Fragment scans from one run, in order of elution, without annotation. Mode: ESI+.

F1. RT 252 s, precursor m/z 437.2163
# m/z (Th)  Rel. Int.
87.0478  24
95.0827  20
97.1038  19
105.0700  35
107.0500  23
133.0844  20
153.0553  19
192.0637  21
195.1010  27
227.1499  24
236.1440  23
239.1647  21
258.0613  22
377.1600  100
378.1564  35
413.2489  20
417.1584  23
435.2689  84

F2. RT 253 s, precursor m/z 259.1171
# m/z (Th)  Rel. Int.
99.0828  58
105.0357  63
112.9444  56
123.0769  88
139.0748  56
141.0914  60
145.1227  63
149.1338  60
163.0736  88
164.0731  100
188.0649  60
192.0887  56
205.0758  53
205.8623  53
208.1507  60
216.1341  53
225.0947  65
229.1020  56

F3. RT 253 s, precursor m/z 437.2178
# m/z (Th)  Rel. Int.
91.0533  20
110.1037  14
115.0565  18
121.0353  14
121.1009  24
123.0825  14
170.0619  16
205.0359  13
235.1286  19
236.1357  14
245.1381  18
295.1561  18
317.1461  16
377.1567  100
378.1530  20
416.2416  14
417.2389  17
435.2640  39

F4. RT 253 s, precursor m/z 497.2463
# m/z (Th)  Rel. Int.
109.0651  2
111.0801  2
143.1074  4
149.0578  2
149.1015  2
232.0879  2
236.0391  2
254.0340  2
259.0939  100
260.0981  20
261.1088  46
262.1154  6
437.1704  3
479.3033  3
495.2230  2

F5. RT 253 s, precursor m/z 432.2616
# m/z (Th)  Rel. Int.
97.1025  3
107.0855  5
125.0958  5
171.0993  3
189.1116  6
227.1278  57
228.1323  5
235.1321  3
245.1391  100
246.1403  16
295.1551  4
323.1840  3
395.2450  2
397.2227  21
398.2303  6
415.2332  49
416.2344  13
417.2349  2

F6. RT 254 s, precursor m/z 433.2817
# m/z (Th)  Rel. Int.
107.0851  3
125.0955  8
126.0993  2
143.1062  3
171.1021  11
189.1112  5
227.1280  69
228.1323  6
245.1385  100
246.1420  14
247.1459  4
397.2207  29
398.2258  9
415.2329  56
416.2368  16
417.2407  3
431.2234  2

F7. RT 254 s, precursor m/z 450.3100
# m/z (Th)  Rel. Int.
97.0993  6
107.0862  7
109.1046  4
125.0970  12
135.0805  5
171.1071  5
227.1282  37
228.1318  8
245.0704  6
245.1388  100
246.1423  11
307.1922  5
363.1654  4
397.2190  20
398.2307  7
415.2316  68
416.2377  11
417.2416  5

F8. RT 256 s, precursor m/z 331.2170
# m/z (Th)  Rel. Int.
91.0532  10
105.0333  36
137.1006  11
138.0964  9
143.0892  10
149.0595  100
149.1014  11
150.0611  13
177.0891  57
178.0975  9
187.0628  9
195.1012  16
199.1093  10
226.2172  39
230.0568  10
263.0934  10
263.1614  10
295.2274  17

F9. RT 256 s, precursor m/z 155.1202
# m/z (Th)  Rel. Int.
95.0482  8
99.0459  5
100.0469  5
104.9967  5
107.0486  4
107.0866  13
109.1013  100
110.1048  21
112.9844  4
113.0573  7
119.0861  12
120.0899  5
125.0613  4
134.0425  5
137.0948  65
138.0998  9
152.9544  5
153.0922  5

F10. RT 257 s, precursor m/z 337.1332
# m/z (Th)  Rel. Int.
103.0561  27
155.0491  25
188.0674  25
189.1377  26
201.0951  27
213.1222  27
218.1407  27
219.1314  26
221.1166  27
233.1945  27
237.1030  29
257.1837  30
258.1043  27
260.1351  27
275.1971  39
319.1894  29
335.1860  94
335.2206  100

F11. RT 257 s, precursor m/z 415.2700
# m/z (Th)  Rel. Int.
91.0547  5
97.1009  8
125.0965  26
135.0781  11
171.1020  57
172.1062  11
181.0480  5
189.1114  49
190.1123  5
227.1275  100
228.1313  19
239.1263  5
245.1360  10
257.1343  6
261.1101  7
361.2343  5
397.2224  34
398.2267  8

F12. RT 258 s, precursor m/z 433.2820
# m/z (Th)  Rel. Int.
97.1011  3
107.0838  4
125.0958  9
171.1015  8
189.1123  5
227.1280  96
228.1309  11
229.1335  2
245.1385  62
246.1416  5
397.2213  26
398.2255  8
415.2331  100
416.2371  19
417.2375  4

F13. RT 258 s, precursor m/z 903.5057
# m/z (Th)  Rel. Int.
121.0666  4
157.0161  4
209.0474  4
227.0580  17
227.1240  5
245.0699  24
263.0801  16
283.0854  18
285.0733  4
301.0943  25
305.0897  5
319.1078  11
320.1075  6
415.1705  4
415.2401  4
471.1896  100
472.1934  20
473.1907  5

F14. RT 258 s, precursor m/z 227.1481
# m/z (Th)  Rel. Int.
75.0478  34
105.0314  60
106.0342  34
120.9040  36
123.0846  36
125.0931  100
126.0981  43
137.9738  40
149.0605  83
149.0942  43
151.1208  43
153.0906  43
171.1023  44
172.1058  37
186.1041  37
186.9540  53
209.1488  57
221.1019  44

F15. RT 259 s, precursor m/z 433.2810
# m/z (Th)  Rel. Int.
97.1008  3
107.0835  2
125.0966  5
155.1098  2
171.1017  8
189.1121  4
227.1280  87
228.1323  11
231.1189  3
245.1381  59
246.1400  9
247.1424  2
397.2222  33
398.2220  5
415.2333  100
416.2366  19
417.2372  7
431.2448  3

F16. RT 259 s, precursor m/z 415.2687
# m/z (Th)  Rel. Int.
125.0970  39
171.1016  66
189.1125  34
190.1126  20
222.2121  19
226.1175  20
227.1293  100
247.1072  19
261.1115  47
338.1177  19
359.2658  19
361.2426  37
379.2465  39
396.2310  19
397.2235  39
398.2187  23
406.7198  19
410.1995  19

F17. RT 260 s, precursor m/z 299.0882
# m/z (Th)  Rel. Int.
107.0493  100
108.0541  9
125.0533  5
131.0896  5
134.0701  8
193.9835  5
195.0900  6
201.0780  6
211.0318  6
214.0404  8
219.0933  5
254.1416  6
257.2493  12
257.9752  5
268.9940  6
281.0521  15
282.1503  6
297.1038  6

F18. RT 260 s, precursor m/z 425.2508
# m/z (Th)  Rel. Int.
105.0660  49
114.9733  55
118.0637  49
126.0982  51
147.0450  49
164.0998  51
205.0493  63
242.1071  73
259.0941  90
261.1104  100
301.1081  59
313.1784  51
383.1751  74
385.1880  73
404.2294  80
405.2427  67
408.2470  51
423.2396  98

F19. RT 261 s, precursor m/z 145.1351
# m/z (Th)  Rel. Int.
91.0684  21
103.0763  100
104.0090  26
104.0788  27
107.0850  24
109.1009  73
115.0735  42
117.0917  90
118.0968  28
127.1094  62
135.1035  24
143.1058  26

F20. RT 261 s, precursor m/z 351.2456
# m/z (Th)  Rel. Int.
91.0570  52
114.0839  60
123.0802  55
137.1029  57
150.0351  62
164.0769  52
165.0844  52
169.0159  52
187.1416  57
203.1045  57
217.0322  55
225.1557  52
227.1320  55
266.0722  55
271.1652  67
298.1060  64
349.1689  69
349.1993  100

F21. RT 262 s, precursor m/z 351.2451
# m/z (Th)  Rel. Int.
131.0509  51
151.1043  61
165.1022  63
178.1304  63
195.1621  54
197.0609  54
197.1196  95
198.0698  61
207.1363  54
247.1257  61
263.1065  56
263.1323  54
281.0759  51
291.1713  56
297.1920  63
330.0320  51
348.1121  56
349.1944  100

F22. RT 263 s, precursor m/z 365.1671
# m/z (Th)  Rel. Int.
151.1133  47
165.1328  37
189.0884  47
189.1158  40
201.1257  38
211.0518  43
221.0692  37
240.1434  35
255.1344  40
275.2134  37
280.1631  37
290.1475  37
292.1049  42
325.1666  40
347.1926  38
349.2024  100
363.2087  63
363.3239  38

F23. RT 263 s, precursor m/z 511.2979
# m/z (Th)  Rel. Int.
102.0675  100
103.0661  22
124.0809  77
133.0857  57
144.0762  34
146.0939  94
147.1148  26
155.0962  57
168.1085  45
177.1113  42
188.1028  22
190.1205  36
199.1230  86
215.1440  28
261.1101  38
495.2932  32
509.2248  23
509.2757  32

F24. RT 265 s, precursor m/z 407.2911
# m/z (Th)  Rel. Int.
109.1024  70
121.0399  80
125.0955  76
139.0526  58
145.0244  45
153.0897  61
165.1271  55
171.1070  64
198.1127  56
217.1427  61
229.1438  65
369.2207  50
370.2258  61
371.2430  56
387.2339  100
388.2440  52
405.2256  56
405.3321  48

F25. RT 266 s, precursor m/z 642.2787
# m/z (Th)  Rel. Int.
102.0684  24
124.0802  29
131.0707  10
133.0860  100
146.0938  26
155.0983  30
166.0901  8
168.1066  26
177.1126  78
190.1181  15
199.1251  23
212.1338  8
219.1216  12
221.1376  37
243.1485  17
265.1637  20
309.1903  12
591.3660  8

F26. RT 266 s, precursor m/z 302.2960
# m/z (Th)  Rel. Int.
93.0714  4
109.1008  8
120.0790  4
165.1277  3
183.1752  9
217.1171  4
226.2219  4
234.2226  8
236.2369  21
237.2452  8
251.1940  4
263.1079  3
264.2307  7
266.2475  100
267.1555  5
267.2515  24
284.2573  13
285.2586  5

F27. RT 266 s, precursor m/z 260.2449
# m/z (Th)  Rel. Int.
106.0862  73
107.0891  10
117.0569  13
121.1022  14
126.0625  9
127.0757  10
137.0935  10
155.1556  11
163.0699  9
181.1255  10
183.1217  10
185.1126  10
199.1687  100
227.0667  12
243.2189  11
244.1375  11
251.1047  10
258.1476  10

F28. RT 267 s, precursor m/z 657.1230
# m/z (Th)  Rel. Int.
102.0668  26
117.0920  13
124.0805  76
133.0855  96
134.0901  22
146.0940  37
155.0987  26
166.0901  18
168.1062  36
175.0957  20
177.1122  100
190.1189  16
199.1241  54
221.1381  82
243.1524  41
265.1634  31
302.2681  18
397.2361  13

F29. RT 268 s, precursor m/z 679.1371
# m/z (Th)  Rel. Int.
102.0676  14
117.0923  11
124.0809  24
133.0857  39
155.0981  18
177.1107  26
199.1277  14
221.1374  47
243.1505  26
265.1638  17
283.1730  12
287.1789  12
309.1960  11
337.1020  51
353.2142  15
365.1353  100
366.1389  30
441.2762  13

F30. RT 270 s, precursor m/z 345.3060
# m/z (Th)  Rel. Int.
105.0334  41
106.0370  5
109.0994  5
120.0660  5
135.0457  5
153.0922  8
155.1062  7
163.0759  100
164.0788  14
209.1178  6
226.2161  22
227.2218  10
239.0633  5
267.0913  5
291.1964  5
293.2105  9
309.2039  7
311.2220  5

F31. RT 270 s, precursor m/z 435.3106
# m/z (Th)  Rel. Int.
107.0885  35
124.0831  68
128.0525  34
131.0873  34
133.0830  49
143.1034  34
227.1326  65
229.1420  42
230.1502  35
245.1368  49
322.1158  38
338.1648  41
351.2425  54
363.2180  41
399.1717  37
399.2382  46
417.2436  48
433.2514  100

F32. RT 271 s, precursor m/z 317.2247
# m/z (Th)  Rel. Int.
105.0328  26
106.0366  7
129.0532  13
135.1178  6
147.0593  6
149.0590  100
150.0637  23
153.1296  9
165.0893  6
171.1375  11
191.1746  6
207.0990  7
248.1066  8
281.1733  7
288.1595  9
298.2051  8
299.1738  7
300.1895  8

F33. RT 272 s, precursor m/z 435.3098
# m/z (Th)  Rel. Int.
120.9760  32
124.0812  37
152.1342  34
192.0856  35
215.1294  32
227.1238  56
228.1290  52
229.1437  96
245.1426  75
268.1645  37
312.1456  34
319.2637  38
319.6866  34
333.1706  34
348.1118  44
425.2124  39
433.2175  100
433.2556  72

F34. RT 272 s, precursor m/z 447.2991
# m/z (Th)  Rel. Int.
105.0329  10
149.0215  14
149.0579  27
150.0251  7
193.0832  10
205.0898  6
227.1270  22
228.1327  8
230.1592  6
233.0822  8
241.1424  33
245.1398  15
259.1544  25
411.2370  35
412.2303  10
429.2493  100
430.2529  20
431.2558  8

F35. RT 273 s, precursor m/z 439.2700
# m/z (Th)  Rel. Int.
105.0699  75
155.1011  81
161.0962  84
183.1029  100
207.0953  75
213.1076  75
227.1798  78
229.1017  91
235.0623  81
263.1194  75
265.0709  75
289.1825  97
332.2076  81
339.2190  78
341.1952  84
436.2295  97
437.1840  94
437.2581  75

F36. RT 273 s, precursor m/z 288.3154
# m/z (Th)  Rel. Int.
106.0861  38
111.0883  15
113.0583  26
129.0375  15
158.9928  14
160.1179  16
163.1231  14
174.9840  16
180.0087  13
191.1362  15
200.1316  14
204.0972  14
240.2361  30
241.2370  100
244.0504  18
270.2856  14
282.1701  14
286.2926  61

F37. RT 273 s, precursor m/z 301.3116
# m/z (Th)  Rel. Int.
113.0581  4
240.2323  100
241.2354  16
242.2375  3

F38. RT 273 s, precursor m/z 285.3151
# m/z (Th)  Rel. Int.
95.0866  10
97.0293  8
109.0650  7
128.0637  8
142.0777  12
148.0399  8
157.0658  7
163.1180  8
191.1355  7
200.1288  14
217.1082  7
231.1707  8
235.1659  9
239.1646  7
240.2328  100
241.2331  27
242.2368  8
256.1389  8

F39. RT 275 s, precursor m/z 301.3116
# m/z (Th)  Rel. Int.
117.0675  6
121.1007  7
141.0935  5
147.1196  5
148.9362  4
152.0606  6
190.1670  4
221.1489  5
235.2115  5
240.2334  100
240.2819  4
241.2350  11
249.1914  4
261.1427  5
271.0895  4
283.0858  5
283.1862  5
299.1786  6

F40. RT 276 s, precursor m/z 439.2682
# m/z (Th)  Rel. Int.
131.0861  34
167.1162  46
175.1524  41
203.0788  35
207.1134  44
216.1250  34
233.0183  32
239.1062  42
247.1319  34
309.2081  44
310.6757  42
330.1763  41
405.2642  34
410.2352  44
420.7271  34
436.2794  46
437.2341  100
437.2648  49

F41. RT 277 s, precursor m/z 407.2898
# m/z (Th)  Rel. Int.
97.0645  49
111.0925  40
121.0380  49
135.0756  39
139.0481  100
155.1407  37
158.0615  58
218.1083  46
221.1904  42
229.0625  44
233.0666  40
257.1294  49
312.1492  39
351.2683  53
365.1284  58
373.2746  42
399.1683  46
405.2613  84

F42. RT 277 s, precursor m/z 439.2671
# m/z (Th)  Rel. Int.
115.0755  62
125.0951  57
133.1026  57
138.1219  60
197.0469  57
227.1301  57
233.9966  57
243.1102  69
271.1420  60
276.0981  62
283.1528  64
316.1559  57
352.0699  64
363.1875  62
371.2683  88
378.1882  74
425.2125  62
437.2558  100

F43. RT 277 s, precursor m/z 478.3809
# m/z (Th)  Rel. Int.
133.1026  15
144.0682  8
182.1570  9
209.1194  9
210.1602  9
224.1121  14
227.1265  9
235.1415  10
245.1480  14
253.1385  16
266.1627  9
316.2843  100
317.2911  15
325.1056  8
335.2322  9
437.2223  10
441.2523  11
476.2688  12

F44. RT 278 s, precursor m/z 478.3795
# m/z (Th)  Rel. Int.
97.0665  15
125.0977  14
177.1102  14
181.0211  14
187.1061  14
207.1449  19
208.1132  16
294.2257  15
298.2808  20
298.7342  15
307.1909  15
316.2821  100
317.2874  19
322.2371  18
343.2658  15
358.3012  22
363.3013  17
475.3124  17

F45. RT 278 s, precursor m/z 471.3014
# m/z (Th)  Rel. Int.
95.0852  26
135.0988  11
137.1314  11
197.0134  11
209.1156  16
227.0735  11
227.1301  38
245.1395  100
261.1092  42
275.2201  12
283.1549  35
354.1548  11
435.2797  21
435.3217  13
439.2473  12
453.2461  63
453.3293  14
454.2539  19

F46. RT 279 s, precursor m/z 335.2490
# m/z (Th)  Rel. Int.
105.0333  44
149.0604  100
149.1329  28
150.0622  46
151.0987  29
185.1126  31
187.1198  27
189.1158  27
203.1100  29
241.1057  29
262.2236  29
294.1523  31
296.1763  28
311.1841  31
313.0317  28
326.1714  28
333.1614  40
333.2062  35

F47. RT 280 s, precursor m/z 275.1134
# m/z (Th)  Rel. Int.
105.0687  100
106.0321  74
127.0712  59
130.0717  59
133.0981  69
139.0113  62
141.0582  80
151.0450  72
159.1107  92
175.1498  64
212.1017  62
212.1943  64
213.1308  64
223.0632  62
223.1137  69
224.1751  62
239.1647  64
273.1145  69

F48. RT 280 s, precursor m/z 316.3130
# m/z (Th)  Rel. Int.
105.0324  15
106.0354  11
128.1042  6
132.0839  7
141.0700  6
149.0602  100
150.0633  36
155.1011  12
162.0964  8
196.0909  7
250.2547  10
273.1757  7
278.2265  7
278.2530  7
279.1966  12
280.2644  18
281.2651  7
298.2843  11

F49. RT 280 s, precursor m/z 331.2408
# m/z (Th)  Rel. Int.
97.1018  7
105.0338  26
106.0349  10
120.9080  10
125.0940  10
137.0981  8
144.0945  8
149.0596  100
150.0609  20
171.1011  43
172.0998  11
189.1121  41
190.1158  11
228.1097  8
279.1962  10
295.1902  27
297.2023  11
315.2127  11

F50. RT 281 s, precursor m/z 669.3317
# m/z (Th)  Rel. Int.
123.0779  53
133.0842  53
169.1012  64
177.1150  80
194.1080  51
199.1232  53
209.1366  69
227.1374  80
252.1643  51
308.8666  56
347.1834  65
365.1471  67
380.2209  55
428.9310  55
472.2917  53
609.2504  73
635.3733  58
667.3329  100

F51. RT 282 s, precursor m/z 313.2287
# m/z (Th)  Rel. Int.
105.0337  19
106.0710  4
107.0746  7
149.0596  33
151.1079  6
193.1536  5
197.1223  4
209.0484  5
244.0940  4
248.2372  7
250.2543  13
262.2467  5
263.2348  7
277.1927  4
278.2448  9
279.1949  20
280.2632  100
298.2739  9

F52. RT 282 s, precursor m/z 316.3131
# m/z (Th)  Rel. Int.
105.0341  3
149.0594  21
150.0630  4
197.1900  5
214.2145  2
250.2523  17
251.2551  4
260.2371  2
262.2552  2
263.2392  3
278.2480  2
280.2636  100
281.2664  19
282.2729  3
298.2727  13

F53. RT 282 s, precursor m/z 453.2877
# m/z (Th)  Rel. Int.
105.0700  30
108.0541  32
114.0945  32
117.0698  36
141.1125  31
172.1030  31
174.1015  31
175.1185  30
213.1685  36
221.0131  30
227.1248  100
229.1499  46
246.1640  31
309.0833  30
391.0473  31
435.2666  30
450.2773  30
451.2672  80

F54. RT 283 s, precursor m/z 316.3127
# m/z (Th)  Rel. Int.
95.0847  5
105.0338  24
149.0599  75
150.0633  10
197.1895  14
248.2376  5
249.2436  5
250.2533  22
251.2545  16
262.2495  7
263.2367  9
278.2440  6
280.2630  100
280.3097  4
281.2655  31
282.2651  5
298.2771  14
299.1912  5

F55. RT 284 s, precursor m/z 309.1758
# m/z (Th)  Rel. Int.
107.0491  55
115.0543  71
119.0488  43
131.0859  38
133.0641  44
137.0591  54
147.0434  52
161.0595  100
162.0685  76
163.0752  38
185.0951  37
229.0857  60
235.0763  45
249.1241  38
255.1022  58
267.1000  66
277.1212  58
291.1924  40

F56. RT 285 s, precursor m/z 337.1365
# m/z (Th)  Rel. Int.
113.0584  20
149.0917  22
163.0724  21
181.0880  22
211.0953  40
212.0959  21
227.1229  41
255.0932  22
277.1299  24
294.2122  21
299.2087  29
301.1818  35
308.1229  21
319.1929  34
322.1872  21
323.1622  21
335.1770  100
335.2131  51

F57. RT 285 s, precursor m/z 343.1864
# m/z (Th)  Rel. Int.
98.9739  5
105.0334  59
106.0363  10
111.0842  4
133.0612  5
153.0888  8
163.0748  100
164.0811  14
182.0954  5
193.0845  6
202.0743  5
240.2303  10
273.1736  6
289.1790  6
305.1775  5
309.1946  6
324.0885  5
324.2675  5

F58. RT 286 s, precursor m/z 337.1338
# m/z (Th)  Rel. Int.
95.0866  27
99.0491  26
105.0333  26
109.1024  25
151.0914  29
181.1201  30
195.0954  33
225.1078  29
238.0867  32
269.0934  26
293.2172  27
301.0963  27
301.2205  31
317.2259  29
321.1709  29
330.6607  31
335.1837  73
335.2232  100

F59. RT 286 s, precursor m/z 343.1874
# m/z (Th)  Rel. Int.
102.0916  6
105.0336  69
106.0390  7
107.0500  5
147.0642  5
163.0755  100
164.0804  11
165.0945  5
181.0559  5
182.0873  6
213.1337  6
233.0670  6
240.2316  17
241.2332  8
254.2477  6
255.2488  6
261.1847  6
289.1768  7

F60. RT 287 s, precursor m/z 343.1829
# m/z (Th)  Rel. Int.
91.0551  5
105.0335  28
105.0700  5
110.9794  5
123.1176  5
163.0756  100
164.0775  13
171.0535  5
178.0906  6
181.0933  5
227.1288  5
240.2307  8
243.2064  6
254.2481  7
263.2032  6
266.1855  6
291.1943  11
305.2141  8

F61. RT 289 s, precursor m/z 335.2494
# m/z (Th)  Rel. Int.
121.1053  31
123.0868  32
125.0978  28
149.0603  82
150.0626  100
151.0721  28
157.1034  28
195.1456  30
220.0891  35
253.1759  31
257.0659  35
265.1390  33
267.1175  30
279.2364  53
315.1954  28
316.2868  36
319.2331  28
333.2017  93

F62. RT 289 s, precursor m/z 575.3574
# m/z (Th)  Rel. Int.
157.0860  16
213.1117  39
227.1294  35
261.1107  54
311.1808  13
335.2178  42
336.2220  16
337.1049  100
338.1087  15
365.1366  48
369.1874  19
370.1893  15
383.2044  24
387.2020  33
401.2180  75
539.2845  48
557.2963  48
558.3080  19

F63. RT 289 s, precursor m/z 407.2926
# m/z (Th)  Rel. Int.
93.0696  16
95.0879  17
109.0672  17
118.0788  17
121.0394  33
121.1009  28
154.0754  17
165.0997  19
215.0189  19
253.1221  17
255.1061  18
259.2061  16
293.1561  17
364.7431  18
386.2462  17
389.2466  100
390.2411  40
405.2237  22

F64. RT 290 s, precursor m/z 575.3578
# m/z (Th)  Rel. Int.
213.1133  33
227.1278  100
261.1075  64
337.1030  79
338.1144  21
365.1312  51
369.1878  27
387.2010  63
397.2229  21
401.2160  33
402.2240  27
415.2361  51
521.2776  22
522.2829  24
539.2870  47
540.2874  31
557.2946  88
558.2953  23

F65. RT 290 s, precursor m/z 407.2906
# m/z (Th)  Rel. Int.
101.0657  20
121.0393  87
123.1154  18
147.0932  18
165.1303  18
203.1058  17
242.1287  20
267.1759  27
269.1684  17
284.2279  20
295.0756  17
297.0975  19
314.1619  21
389.2427  100
390.2466  31
391.2417  23
405.1796  21
405.2195  43

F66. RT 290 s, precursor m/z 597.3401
# m/z (Th)  Rel. Int.
117.0913  57
133.0880  100
146.0942  88
163.1165  59
183.0629  51
183.1056  76
199.1289  63
231.1376  51
237.1336  55
283.1497  53
335.1335  51
341.2246  55
359.1826  59
363.2181  53
387.0162  51
563.3459  65
594.3242  76
595.3434  92

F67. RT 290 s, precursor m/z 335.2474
# m/z (Th)  Rel. Int.
95.0847  21
139.1145  24
145.1082  22
149.0593  31
150.0619  74
151.0743  21
201.0525  24
237.2163  25
242.1349  24
248.9889  21
263.2033  21
271.1226  25
276.1544  23
288.2273  21
299.2638  21
316.2845  25
333.1439  22
333.2008  100

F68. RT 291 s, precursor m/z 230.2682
# m/z (Th)  Rel. Int.
105.0345  13
107.0850  13
130.0310  13
142.0257  13
149.0605  58
150.0473  14
165.0563  14
181.1577  21
186.9540  17
193.1316  16
194.0916  15
205.0443  13
209.0925  14
212.2346  34
213.0816  13
218.0674  14
220.0861  15
228.2681  100

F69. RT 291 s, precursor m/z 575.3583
# m/z (Th)  Rel. Int.
227.1283  36
228.1343  19
261.1102  63
262.1136  21
291.2010  14
333.1674  15
337.1035  100
338.1068  21
365.1367  41
366.1294  13
387.2048  33
397.2226  18
415.2347  25
521.2712  13
521.3449  15
539.2751  17
557.2919  23
559.3088  18

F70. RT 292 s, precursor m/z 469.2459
# m/z (Th)  Rel. Int.
95.0828  52
102.0676  38
105.0714  54
106.0772  33
119.0860  66
149.0991  35
220.1112  33
233.0813  42
261.1087  100
281.1745  35
332.1413  35
335.6908  37
364.1017  36
371.1693  33
409.1849  96
410.1869  64
435.2713  44
452.2664  46

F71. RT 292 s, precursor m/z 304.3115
# m/z (Th)  Rel. Int.
113.0627  21
115.1120  22
133.1051  23
139.1475  19
151.0353  22
167.1395  19
187.1444  19
217.0851  26
222.1231  24
236.0726  25
256.2676  48
257.1680  21
257.2634  20
268.2651  22
286.2748  100
288.1937  20
289.1429  27
295.1681  25

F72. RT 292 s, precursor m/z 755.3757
# m/z (Th)  Rel. Int.
105.0701  64
143.0869  51
146.0943  51
155.0823  70
165.0742  49
166.0771  67
195.1205  48
221.1404  72
227.1291  51
251.8080  45
253.1582  100
282.1805  54
383.2279  52
395.1782  76
426.2058  61
454.2600  69
457.7840  45
737.4069  66

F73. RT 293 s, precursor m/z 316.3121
# m/z (Th)  Rel. Int.
105.0332  32
108.0852  7
109.1018  14
122.0721  7
123.0814  7
149.0598  100
150.0602  11
153.0923  7
155.1052  18
172.0745  7
173.1151  10
195.1023  8
242.2526  8
248.0081  7
279.1994  14
280.2654  8
297.2081  18
298.2758  11

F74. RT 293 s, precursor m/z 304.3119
# m/z (Th)  Rel. Int.
107.0850  73
109.1007  70
155.0770  70
157.0859  76
163.0877  73
197.1113  82
209.0667  94
213.0584  76
220.1097  73
228.0979  67
230.1262  100
233.1582  67
237.1062  67
239.1064  73
243.0423  70
259.1293  70
261.1142  67
267.1890  100

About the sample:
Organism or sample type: Homo sapiens
Mass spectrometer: maXis
Study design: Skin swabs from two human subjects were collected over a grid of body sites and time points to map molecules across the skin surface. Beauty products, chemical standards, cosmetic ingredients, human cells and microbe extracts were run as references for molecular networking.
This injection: material: skin swab
Data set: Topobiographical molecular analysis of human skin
